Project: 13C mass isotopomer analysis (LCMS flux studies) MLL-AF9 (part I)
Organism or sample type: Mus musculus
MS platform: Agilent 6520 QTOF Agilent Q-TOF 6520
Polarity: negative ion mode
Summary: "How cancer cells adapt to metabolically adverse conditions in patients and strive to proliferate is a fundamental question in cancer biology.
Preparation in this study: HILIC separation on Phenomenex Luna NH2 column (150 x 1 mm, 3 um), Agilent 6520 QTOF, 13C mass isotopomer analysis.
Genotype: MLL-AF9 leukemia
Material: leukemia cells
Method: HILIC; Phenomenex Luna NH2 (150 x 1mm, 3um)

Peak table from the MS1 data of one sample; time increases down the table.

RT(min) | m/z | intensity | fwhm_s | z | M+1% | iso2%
16.63 | 154.940 | 4.4e3 | 27 | - | - | -
16.63 | 374.149 | 2.2e3 | 10 | - | - | -
16.63 | 119.034 | 2.2e3 | 220 | - | - | -
16.63 | 132.867 | 1.7e3 | 40 | - | - | -
16.63 | 361.133 | 1.3e3 | 13 | - | - | -
16.65 | 360.139 | 4.3e3 | 11 | - | - | -
16.65 | 243.061 | 2.7e3 | 7 | - | - | -
16.65 | 185.053 | 1.4e3 | 9 | - | - | -
16.67 | 132.029 | 2.9e3 | 10 | - | - | -
16.67 | 113.034 | 2.2e3 | 9 | - | - | -
16.68 | 379.050 | 1.6e3 | 11 | - | - | -
16.70 | 631.255 | 1.6e3 | 10 | 2 | 54 | -
16.72 | 384.031 | 2.0e3 | 9 | - | - | -
16.72 | 674.769 | 1.6e3 | 10 | 2 | 102 | -
16.72 | 170.896 | 1.4e3 | 12 | - | - | -
16.73 | 440.027 | 5.3e3 | 9 | 1 | 18 | -
16.73 | 304.080 | 2.1e3 | 11 | - | - | -
16.73 | 422.010 | 1.7e3 | 8 | - | - | -
16.73 | 725.107 | 1.5e3 | 7 | - | - | -
16.75 | 435.979 | 3.0e3 | 10 | 1 | 21 | 51
16.75 | 420.005 | 2.6e3 | 10 | - | - | -
16.75 | 283.262 | 1.8e3 | 76 | - | - | -
16.75 | 400.006 | 1.7e3 | 9 | - | - | -
16.75 | 133.013 | 1.7e3 | 22 | - | - | -
16.75 | 460.028 | 1.4e3 | 9 | - | - | -
16.75 | 482.008 | 1.4e3 | 10 | - | - | -
16.77 | 420.009 | 2.9e3 | 8 | - | - | -
16.77 | 210.933 | 2.0e3 | 21 | - | - | -
16.78 | 168.039 | 1.4e3 | 17 | - | - | -
16.80 | 155.045 | 1.5e3 | 9 | - | - | -
16.80 | 233.923 | 1.4e3 | 15 | - | - | -
16.82 | 307.078 | 3.3e3 | 64 | - | - | -
16.82 | 246.060 | 1.6e3 | 10 | - | - | -
16.82 | 286.911 | 1.6e3 | 13 | - | - | -
16.82 | 698.676 | 1.3e3 | 7 | - | - | -
16.83 | 636.245 | 1.8e3 | 149 | 1 | 28 | -
16.83 | 210.929 | 1.8e3 | 16 | - | - | -
16.83 | 472.244 | 1.3e3 | 17 | - | - | -
16.85 | 345.090 | 2.5e3 | 17 | - | - | -
16.85 | 781.327 | 2.4e3 | 9 | 2 | 68 | -
16.85 | 635.248 | 1.4e3 | 46 | - | - | -
16.87 | 249.034 | 3.4e3 | 15 | - | - | -
16.87 | 308.074 | 1.8e3 | 23 | - | - | -
16.87 | 319.083 | 1.6e3 | 9 | - | - | -
16.93 | 197.805 | 1.3e3 | 20 | - | - | -
16.95 | 411.077 | 5.7e3 | 11 | 1 | 20 | 11
16.95 | 147.028 | 3.9e3 | 9 | - | - | -
16.95 | 372.970 | 3.7e3 | 9 | 1 | 22 | 16
16.95 | 87.008 | 2.8e3 | 10 | - | - | -
16.95 | 425.089 | 2.5e3 | 17 | 1 | 34 | -
16.95 | 154.996 | 1.9e3 | 9 | - | - | -
16.95 | 445.015 | 1.8e3 | 10 | 1 | 30 | -
16.95 | 369.019 | 1.5e3 | 10 | - | - | -
16.97 | 85.029 | 3.4e3 | 8 | - | - | -
16.97 | 425.019 | 2.4e3 | 8 | - | - | -
16.97 | 420.970 | 2.0e3 | 9 | - | - | -
16.97 | 407.003 | 1.3e3 | 7 | - | - | -
16.98 | 384.994 | 2.9e3 | 9 | - | - | -
16.98 | 404.999 | 1.3e3 | 11 | - | - | -
17.00 | 353.004 | 2.0e3 | 9 | - | - | -
17.00 | 410.086 | 2.0e3 | 10 | - | - | -
17.03 | 217.002 | 5.2e3 | 78 | - | - | -
17.05 | 206.031 | 1.8e3 | 10 | - | - | -
17.05 | 659.764 | 1.5e3 | 11 | 1 | 26 | -
17.07 | 82.066 | 5.1e3 | 9 | - | - | -
17.07 | 170.044 | 4.1e3 | 9 | - | - | -
17.07 | 160.042 | 2.9e3 | 8 | - | - | -
17.07 | 230.008 | 1.6e3 | 7 | - | - | -
17.07 | 250.023 | 1.5e3 | 7 | - | - | -
17.08 | 423.093 | 1.8e3 | 25 | - | - | -
17.08 | 404.132 | 1.4e3 | 11 | - | - | -
17.08 | 424.095 | 1.4e3 | 26 | - | - | -
17.12 | 249.031 | 4.4e3 | 7 | - | - | -
17.12 | 443.131 | 3.6e3 | 60 | - | - | -
17.12 | 502.251 | 1.3e3 | 14 | - | - | -
17.12 | 119.031 | 1.3e3 | 10 | - | - | -
17.13 | 422.092 | 3.2e3 | 10 | - | - | -
17.13 | 389.125 | 1.5e3 | 18 | - | - | -
17.15 | 157.012 | 6.1e3 | 9 | - | - | -
17.17 | 189.039 | 2.5e3 | 8 | - | - | -
17.17 | 162.837 | 2.0e3 | 135 | - | - | -
17.17 | 131.034 | 1.6e3 | 9 | - | - | -
17.18 | 621.036 | 4.0e3 | 10 | 1 | 25 | -
17.18 | 146.865 | 3.2e3 | 53 | - | - | -
17.18 | 519.110 | 2.8e3 | 46 | - | - | -
17.18 | 275.018 | 2.7e3 | 9 | - | - | -
17.23 | 147.026 | 1.5e3 | 7 | - | - | -
17.23 | 520.111 | 1.3e3 | 29 | - | - | -
17.23 | 210.986 | 1.3e3 | 8 | - | - | -
17.25 | 173.002 | 2.1e3 | 12 | - | - | -
17.27 | 174.949 | 3.9e3 | 6 | - | - | -
17.28 | 175.040 | 3.7e3 | 6 | - | - | -
17.28 | 325.031 | 3.4e3 | 135 | - | - | -
17.28 | 347.080 | 1.9e3 | 6 | - | - | -
17.28 | 444.133 | 1.4e3 | 47 | - | - | -
17.30 | 672.222 | 1.3e3 | 59 | - | - | -
17.32 | 271.998 | 4.3e3 | 12 | - | - | -
17.32 | 484.730 | 3.3e3 | 11 | 2 | 56 | -
17.32 | 515.282 | 2.7e3 | 35 | - | - | -
17.32 | 330.080 | 1.6e3 | 35 | - | - | -
